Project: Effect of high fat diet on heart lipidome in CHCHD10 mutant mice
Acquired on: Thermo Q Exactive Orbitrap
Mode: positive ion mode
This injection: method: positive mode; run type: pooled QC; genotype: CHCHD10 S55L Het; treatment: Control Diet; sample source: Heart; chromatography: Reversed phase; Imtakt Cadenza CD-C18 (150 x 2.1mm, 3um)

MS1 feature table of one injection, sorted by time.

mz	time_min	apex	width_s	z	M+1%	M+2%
603.5317	22.23	4.7e6	9	1	43	-
657.5789	22.23	2.6e6	9	1	56	-
598.5757	22.23	2.4e6	14	1	50	-
937.7439	22.23	1.0e6	14	1	58	-
994.8203	22.23	9.8e5	8	1	64	-
638.6069	22.23	4.1e5	8	-	-	-
749.7474	22.25	7.8e6	11	1	54	15
607.5653	22.25	6.6e6	8	1	41	9
589.5544	22.25	4.1e6	8	1	39	11
686.5832	22.25	4.0e6	11	1	52	-
537.5225	22.25	3.6e6	8	1	46	-
692.6641	22.25	3.0e6	11	1	41	-
907.7768	22.25	2.9e6	28	-	-	-
706.6797	22.25	2.1e6	14	1	44	14
555.5338	22.25	1.9e6	9	1	49	-
624.5915	22.25	1.6e6	15	-	-	-
697.5720	22.25	9.2e5	8	-	-	-
894.6913	22.25	8.8e5	9	1	67	-
558.5080	22.25	7.4e5	20	-	-	-
722.7196	22.25	7.1e5	15	-	-	-
817.6509	22.25	5.8e5	14	-	-	-
695.0093	22.25	4.8e5	15	-	-	-
692.6175	22.27	6.2e6	8	1	50	15
735.7317	22.27	6.0e6	11	1	45	-
654.6373	22.27	1.9e6	9	1	42	-
391.2834	22.27	1.5e6	140	-	-	-
610.6112	22.27	9.7e5	9	1	55	-
806.6853	22.27	9.0e5	20	1	55	-
550.6278	22.27	5.4e5	66	-	-	-
282.2783	22.27	4.7e5	21	-	-	-
369.3507	22.27	4.5e5	12	-	-	-
780.6683	22.30	1.7e6	11	1	56	-
612.6066	22.30	1.6e6	14	1	55	-
754.6531	22.30	1.6e6	10	1	45	-
786.6355	22.30	1.3e6	9	1	24	-
264.2678	22.30	1.3e6	9	-	-	-
668.5808	22.30	1.1e6	10	1	47	-
922.7235	22.30	1.0e6	9	1	53	-
674.6427	22.30	6.6e5	8	1	47	-
684.6485	22.30	5.6e5	19	1	60	-
723.7317	22.32	7.3e6	10	1	53	14
709.7161	22.32	5.6e6	10	1	43	13
666.6477	22.32	2.8e6	8	1	37	-
660.5677	22.32	2.7e6	8	1	48	-
784.5834	22.32	2.7e6	5	1	49	-
813.6812	22.32	2.7e6	9	1	37	-
759.5708	22.32	2.6e6	5	-	-	-
586.5909	22.32	2.5e6	8	-	-	-
580.6015	22.32	2.0e6	10	1	41	-
812.6133	22.32	1.8e6	5	-	-	-
680.6641	22.32	1.7e6	10	-	-	-
814.6294	22.32	1.6e6	5	-	-	-
695.6980	22.32	1.6e6	8	1	53	-
760.6192	22.32	6.7e5	8	1	56	-
809.5848	22.32	5.1e5	7	-	-	-
1104.8188	22.32	4.2e5	11	-	-	-
809.6966	22.34	2.0e6	12	1	39	-
826.7090	22.34	7.7e5	11	-	-	-
625.5944	22.34	7.5e5	15	-	-	-
824.6532	22.36	6.7e6	10	1	63	21
857.6903	22.36	5.5e5	14	-	-	-
606.6900	22.36	4.0e5	8	-	-	-
843.7296	22.39	6.2e6	12	1	55	18
694.5960	22.39	1.2e6	11	1	56	-
909.7118	22.39	6.4e5	10	-	-	-
771.7359	22.39	4.0e5	6	-	-	-
902.6917	22.39	3.9e5	22	-	-	-
906.7726	22.41	4.5e6	27	-	-	-
932.7883	22.41	3.7e6	27	1	63	-
749.5466	22.41	1.8e6	7	1	65	-
898.7223	22.41	1.3e6	15	1	41	20
820.7002	22.41	6.5e5	19	1	78	-
827.7111	22.41	5.7e5	21	-	-	-
765.5218	22.41	5.6e5	7	1	49	-
720.6132	22.41	5.5e5	8	-	-	-
577.4244	22.41	4.7e5	7	-	-	-
768.6694	22.43	3.7e6	10	1	52	16
835.7115	22.43	1.6e6	18	1	54	-
980.2762	22.43	1.2e6	10	1	99	108
771.6020	22.43	8.1e5	8	-	-	-
772.6215	22.43	7.2e5	6	-	-	-
773.6250	22.43	6.0e5	6	-	-	-
1036.7650	22.43	5.6e5	8	-	-	-
571.4716	22.43	5.4e5	8	-	-	-
910.7506	22.43	5.3e5	14	-	-	-
535.3781	22.43	4.4e5	6	-	-	-
495.4038	22.43	3.9e5	8	-	-	-
794.6852	22.46	4.8e6	10	1	56	18
792.5519	22.46	1.8e6	14	1	53	-
626.5890	22.46	1.7e6	8	1	45	-
523.5076	22.46	1.6e6	10	1	40	-
375.1753	22.46	1.4e6	14	-	-	-
718.6338	22.46	1.4e6	14	1	53	-
1014.7843	22.46	1.0e6	7	1	55	-
540.5340	22.46	9.0e5	10	-	-	-
621.4863	22.46	7.2e5	10	1	52	-
1040.7997	22.46	5.5e5	10	-	-	-
1008.7975	22.46	5.1e5	6	-	-	-
1035.7598	22.46	5.1e5	10	-	-	-
645.4873	22.46	4.8e5	10	-	-	-
